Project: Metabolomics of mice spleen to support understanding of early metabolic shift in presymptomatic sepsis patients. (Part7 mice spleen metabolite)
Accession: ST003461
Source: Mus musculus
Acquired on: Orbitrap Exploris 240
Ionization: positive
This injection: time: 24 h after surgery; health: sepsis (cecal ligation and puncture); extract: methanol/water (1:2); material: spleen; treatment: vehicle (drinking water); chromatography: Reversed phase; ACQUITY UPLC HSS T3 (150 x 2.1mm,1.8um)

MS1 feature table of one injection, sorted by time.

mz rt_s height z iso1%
974.551 336 2.7e5 - -
780.445 336 2.6e5 - -
232.154 337 2.5e6 - -
213.160 337 1.1e6 - -
418.230 337 5.1e5 - -
421.764 337 2.9e5 - -
630.010 337 2.9e5 3 91
382.163 337 2.8e5 - -
749.433 337 2.5e5 - -
668.046 337 2.4e5 - -
260.160 338 2.5e6 1 11
801.251 338 1.4e6 - -
801.051 338 1.4e6 1 15
801.452 338 1.3e6 - -
801.653 338 9.3e5 - -
318.166 338 7.6e5 - -
800.851 338 6.2e5 1 71
282.142 338 4.8e5 - -
225.121 338 4.6e5 - -
242.150 338 3.6e5 - -
804.055 338 3.0e5 - -
749.183 338 3.0e5 - -
406.201 338 3.0e5 - -
667.877 338 2.3e5 - -
785.848 338 2.5e6 - -
283.129 338 1.5e6 - -
485.359 338 1.4e6 1 28
290.171 338 9.3e5 - -
384.685 338 9.0e5 - -
316.212 338 7.6e5 - -
442.199 338 7.0e5 - -
157.134 338 6.1e5 - -
522.627 338 5.7e5 3 47
671.135 338 5.4e5 2 54
321.099 338 4.0e5 - -
670.884 338 3.6e5 2 103
685.390 338 3.5e5 2 42
312.153 338 3.2e5 - -
423.260 338 2.7e5 - -
685.642 338 2.7e5 - -
894.844 338 2.5e5 - -
803.855 338 2.4e5 - -
275.100 339 2.4e6 - -
785.447 339 2.4e6 - -
136.076 339 1.6e6 - -
399.266 339 1.5e6 2 38
786.048 339 1.4e6 - -
320.182 339 1.4e6 - -
785.246 339 1.1e6 1 53
342.164 339 8.1e5 - -
688.895 339 6.0e5 - -
347.177 339 5.0e5 2 45
475.288 339 4.8e5 - -
236.092 339 4.4e5 - -
654.873 339 4.2e5 - -
340.198 339 4.1e5 - -
291.074 339 4.1e5 - -
654.707 339 3.7e5 3 106
688.643 339 3.7e5 2 120
284.161 339 2.7e5 - -
689.396 339 2.5e5 - -
796.430 339 2.5e5 - -
788.451 339 2.5e5 - -
655.209 339 2.4e5 - -
788.249 339 2.3e5 - -
302.196 340 2.3e6 1 17
331.234 340 1.6e6 - -
542.837 340 8.9e5 2 61
415.279 340 4.1e5 - -
474.304 340 3.6e5 - -
384.722 340 3.3e5 - -
850.499 340 2.6e5 - -
387.221 340 2.3e5 - -
409.208 340 2.4e6 1 23
286.176 340 2.3e6 - -
692.044 340 1.4e6 3 121
133.086 340 8.9e5 - -
89.060 340 8.6e5 - -
319.140 340 8.6e5 - -
306.179 340 8.1e5 - -
324.192 340 8.0e5 - -
398.142 340 7.2e5 - -
217.105 340 6.4e5 - -
379.209 340 4.9e5 - -
303.132 340 4.5e5 - -
611.351 340 4.3e5 - -
345.213 340 4.3e5 - -
177.112 340 3.6e5 - -
547.309 340 3.3e5 - -
301.116 340 2.9e5 - -
182.081 340 2.8e5 - -
608.315 340 2.5e5 3 117
519.535 340 2.4e5 - -
241.116 341 2.5e6 - -
359.240 341 2.1e6 - -
536.804 341 1.7e6 2 64
401.287 341 1.4e6 - -
132.102 341 1.0e6 - -
173.128 341 8.6e5 - -
317.210 341 8.2e5 3 40
201.123 341 8.2e5 - -
449.790 341 6.2e5 - -
382.245 341 5.1e5 - -
189.123 341 4.3e5 - -
475.312 341 4.1e5 2 52
358.205 341 3.9e5 3 67
274.176 341 3.7e5 - -
319.059 341 2.9e5 - -
599.123 341 2.7e5 - -
294.145 341 2.5e5 - -
479.700 341 2.4e5 - -
292.133 342 2.3e6 - -
947.549 342 2.0e6 1 9
757.839 342 1.9e6 1 44
758.641 342 1.7e6 - -
947.298 342 1.6e6 2 74
948.050 342 9.8e5 - -
947.047 342 7.6e5 - -
269.653 342 7.4e5 - -
444.294 342 7.2e5 - -
401.239 342 6.3e5 - -
346.137 342 5.8e5 - -
357.213 342 5.2e5 - -
496.628 342 4.8e5 3 79
631.868 342 4.1e5 3 77
632.035 342 3.6e5 - -
331.198 342 3.6e5 - -
663.897 342 3.0e5 - -
769.224 342 3.0e5 - -
768.823 342 2.9e5 - -
769.024 342 2.7e5 - -
296.653 342 2.7e5 - -
412.735 342 2.3e5 - -
418.907 342 6.1e5 3 75
345.250 342 4.7e5 - -
627.857 342 3.9e5 - -
494.746 342 3.2e5 - -
351.166 342 3.1e5 - -
609.306 342 2.8e5 - -
437.251 342 2.7e5 - -
318.202 343 1.1e6 - -
478.807 343 3.6e5 - -
233.150 344 1.7e6 - -
778.450 344 1.6e6 - -
225.121 344 1.4e6 - -
778.250 344 1.3e6 - -
778.651 344 1.1e6 - -
783.644 344 7.8e5 - -
406.274 344 5.1e5 - -
562.315 344 4.5e5 2 56
783.444 344 4.2e5 1 39
972.561 344 3.7e5 2 76
515.283 344 3.1e5 - -
565.260 344 2.9e5 - -
648.709 344 2.8e5 3 60
305.171 344 2.3e5 - -
72.081 344 2.3e6 - -
599.677 344 1.8e6 3 108
768.241 344 1.4e6 - -
268.127 344 1.3e6 1 12
768.040 344 1.2e6 - -
959.798 344 1.2e6 2 83
960.048 344 1.2e6 - -
229.118 344 1.1e6 - -
768.442 344 9.8e5 - -
654.029 344 9.1e5 3 106
778.853 344 8.5e5 - -
783.845 344 8.0e5 - -
104.071 344 8.0e5 - -
317.161 344 7.5e5 - -
778.049 344 7.1e5 1 49
767.840 344 7.1e5 1 60
768.641 344 5.9e5 - -
784.045 344 5.8e5 - -
228.134 344 5.5e5 - -
959.547 344 5.3e5 1 93
972.811 344 4.4e5 - -
652.709 344 3.9e5 3 105
784.246 344 3.4e5 - -
475.746 344 3.1e5 - -
648.877 344 3.1e5 - -
486.732 344 3.0e5 - -
352.198 344 3.0e5 - -
428.256 344 3.0e5 - -
212.092 344 3.0e5 - -
346.197 344 2.8e5 - -
286.176 345 2.4e6 - -
384.772 345 1.1e6 2 60
373.281 345 5.4e5 - -
455.747 345 4.0e5 - -
485.236 345 3.9e5 - -
456.762 345 3.7e5 2 48
630.350 345 3.7e5 3 111
535.327 345 3.2e5 - -
416.287 345 2.6e5 - -
380.193 345 2.5e5 - -
607.327 346 2.5e6 3 81
442.267 346 2.4e6 2 55
883.527 346 2.4e6 2 98
442.518 346 2.4e6 2 27
800.261 346 2.1e6 - -
799.459 346 2.0e6 1 54
596.681 346 1.5e6 3 112
582.300 346 1.2e6 1 26
606.992 346 1.1e6 - -
666.718 346 8.3e5 - -
788.651 346 7.8e5 - -
666.551 346 7.4e5 3 99
804.055 346 7.1e5 - -
614.653 346 7.1e5 3 63
788.249 346 6.6e5 - -
788.450 346 6.5e5 - -
495.267 346 6.0e5 - -
804.255 346 5.7e5 - -
804.456 346 5.1e5 - -
494.264 346 4.6e5 - -
810.643 346 4.2e5 - -
803.854 346 4.1e5 - -
810.442 346 4.1e5 - -
810.241 346 3.6e5 - -
456.293 346 3.5e5 - -
802.864 346 3.2e5 - -
233.095 346 3.1e5 - -
360.870 346 3.0e5 3 78
372.170 346 2.9e5 - -
804.656 346 2.9e5 - -
667.053 346 2.7e5 - -
810.844 346 2.4e5 - -
162.076 346 8.7e5 - -
275.124 346 7.6e5 - -
788.049 346 4.2e5 - -
333.724 346 3.9e5 - -
311.124 346 3.6e5 - -
469.793 346 2.8e5 - -
788.850 346 2.4e5 - -
595.325 347 1.3e6 2 51
412.219 347 7.8e5 - -
283.126 347 7.6e5 - -
360.213 347 6.1e5 - -
401.287 347 5.9e5 - -
567.293 347 5.8e5 - -
571.315 347 4.0e5 2 44
614.944 347 2.6e5 - -
242.100 348 1.8e6 - -
282.142 348 1.6e6 1 13
373.208 348 5.6e5 - -
290.171 348 4.5e5 - -
202.107 348 3.4e5 - -
430.302 348 3.3e5 - -
259.105 348 1.9e6 1 12
473.240 348 1.0e6 - -
240.079 348 9.8e5 - -
404.229 348 8.5e5 1 19
333.156 348 7.5e5 - -
643.341 348 5.0e5 - -
269.159 348 3.7e5 - -
352.187 348 3.3e5 - -
312.130 348 2.9e5 - -
337.048 348 2.4e5 - -
136.076 349 1.7e6 - -
206.139 349 1.1e6 - -
218.079 349 9.9e5 - -
137.060 349 8.1e5 - -
460.751 349 7.5e5 2 52
379.197 349 6.9e5 - -
464.025 349 6.1e5 - -
636.337 349 5.9e5 3 65
927.043 349 5.3e5 2 95
464.275 349 4.8e5 - -
331.198 349 4.7e5 - -
104.053 349 4.6e5 - -
388.219 349 3.9e5 - -
625.692 349 3.3e5 3 98
384.115 349 3.3e5 - -
373.256 349 2.9e5 - -
544.234 349 2.8e5 - -
316.187 349 2.7e5 - -
404.193 350 1.5e6 1 19
400.198 350 8.3e5 1 21
288.192 350 6.1e5 - -
414.253 350 4.4e5 2 58
666.115 350 4.1e5 - -
696.714 350 3.0e5 - -
782.453 350 1.8e6 - -
297.145 350 1.5e6 - -
782.252 350 1.4e6 - -
143.118 350 1.4e6 - -
782.653 350 1.2e6 - -
782.051 350 7.7e5 1 53
468.275 350 6.9e5 2 45
782.854 350 6.7e5 - -
211.105 350 6.6e5 - -
758.108 350 3.4e5 3 80
171.113 350 3.4e5 - -
384.717 350 3.2e5 2 50
652.854 350 3.1e5 - -
919.547 350 3.0e5 - -
460.277 350 3.0e5 - -
569.084 350 3.0e5 - -
665.864 350 2.9e5 2 104
697.385 350 2.5e5 - -
247.129 351 2.0e6 - -
245.090 351 8.6e5 - -
391.255 351 5.8e5 - -
861.432 351 4.9e5 - -
300.155 351 4.4e5 - -
308.158 351 4.2e5 - -
398.228 351 3.7e5 - -
345.213 351 3.2e5 - -
413.237 351 3.1e5 - -
803.063 351 2.9e5 - -
185.128 352 1.8e6 - -
425.239 352 1.2e6 - -
204.136 352 7.8e5 - -
802.663 352 7.5e5 - -
303.064 352 7.1e5 - -
241.095 352 7.1e5 - -
802.462 352 6.9e5 - -
459.190 352 5.3e5 - -
104.071 352 5.3e5 - -
802.863 352 5.1e5 - -
320.164 352 4.7e5 - -
802.261 352 4.2e5 - -
526.964 352 4.1e5 3 108
768.426 352 2.5e5 - -
616.341 352 2.3e5 - -
642.043 352 1.7e6 3 108
274.176 352 1.2e6 - -
401.287 352 5.2e5 - -
655.465 352 5.1e5 - -
235.111 352 3.2e5 - -
655.575 352 3.2e5 - -
459.748 352 3.1e5 - -
655.352 352 2.6e5 3 68
737.396 352 2.4e5 - -
435.281 353 9.1e5 - -
585.851 353 7.8e5 2 61
290.171 353 6.8e5 - -
215.139 353 6.1e5 - -
502.257 353 5.7e5 2 49
531.774 353 5.2e5 - -
312.153 353 3.4e5 - -
502.299 353 3.2e5 - -
187.144 353 2.7e5 - -
581.303 353 2.5e5 - -
255.131 354 1.8e6 1 11
306.145 354 1.5e6 1 16
384.772 354 1.2e6 2 54
438.255 354 4.0e5 - -
452.233 354 2.5e5 - -
312.192 354 2.5e5 - -
424.699 354 2.1e6 2 44
333.192 354 8.2e5 1 24
547.809 354 7.8e5 2 47
381.211 354 7.6e5 - -
544.322 354 6.5e5 2 63
393.213 354 3.9e5 - -
300.192 354 3.1e5 - -
415.255 354 2.6e5 - -
281.099 355 1.6e6 - -
792.248 355 1.6e6 - -
792.048 355 1.6e6 1 9
792.450 355 1.4e6 - -
660.376 355 1.2e6 - -
660.208 355 1.2e6 3 81
594.026 355 9.1e5 3 104
320.124 355 8.0e5 - -
792.650 355 7.9e5 - -
791.848 355 6.8e5 1 75
253.128 355 6.5e5 - -
660.710 355 6.0e5 - -
660.042 355 6.0e5 - -
318.202 355 5.3e5 - -
730.387 355 4.8e5 3 120
528.788 355 3.7e5 2 62
269.160 355 3.0e5 - -
550.117 355 2.5e5 - -
527.780 355 2.5e5 - -
331.198 355 2.4e5 - -
373.281 356 2.1e6 1 19
304.187 356 6.2e5 1 13
794.851 356 3.4e5 - -
330.179 356 3.1e5 - -
326.169 356 3.1e5 - -
795.052 356 2.9e5 - -
436.237 356 2.8e5 2 53
662.878 356 2.5e5 - -
474.268 356 2.4e5 - -
439.225 356 1.3e6 1 13
466.273 356 7.5e5 - -
345.145 356 7.4e5 - -
276.180 356 3.7e5 - -
481.744 356 3.4e5 - -
159.102 356 2.8e5 - -
85.065 356 2.7e5 - -
258.170 356 2.5e5 - -
393.266 356 2.5e5 - -
376.724 356 2.4e5 - -
253.152 357 1.5e6 - -
461.334 357 1.2e6 - -
